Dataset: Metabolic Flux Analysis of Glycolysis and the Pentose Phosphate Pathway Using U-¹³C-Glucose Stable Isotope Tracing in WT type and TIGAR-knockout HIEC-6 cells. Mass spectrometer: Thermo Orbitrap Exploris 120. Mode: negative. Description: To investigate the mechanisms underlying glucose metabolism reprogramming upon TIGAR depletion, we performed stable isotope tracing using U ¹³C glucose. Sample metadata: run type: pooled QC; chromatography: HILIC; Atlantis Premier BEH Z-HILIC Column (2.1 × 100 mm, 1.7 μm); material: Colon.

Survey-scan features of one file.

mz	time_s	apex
850.0233	250	7.5e5
446.9819	251	3.9e5
269.7552	251	3.8e5
862.0036	251	9.4e5
974.0305	251	7.9e5
990.0231	251	5.4e5
1014.5306	251	1.5e6
634.0210	251	4.5e5
1020.0838	251	4.3e5
509.0216	252	1.5e6
387.0424	252	1.4e6
591.0246	252	8.3e5
76.2561	252	5.4e5
308.0309	252	5.4e5
263.0124	252	5.0e5
305.0125	252	1.4e6
223.0272	252	8.8e5
606.9429	252	7.4e5
986.0114	252	1.1e6
492.9903	253	1.1e6
562.0046	253	3.0e5
319.0946	253	2.7e5
649.0094	253	1.2e6
904.0087	253	1.2e6
364.9787	253	5.9e5
99.0063	253	5.5e5
891.5259	253	4.3e5
345.0154	254	1.1e6
606.9355	254	4.8e5
987.0139	254	3.8e5
427.0187	254	1.0e6
249.0526	254	5.6e5
120.0316	254	2.9e5
272.0187	254	1.1e6
740.0028	254	9.3e5
562.9880	254	6.2e5
282.9757	254	4.9e5
281.2485	254	2.2e5
141.0217	255	1.1e6
731.0124	255	9.2e5
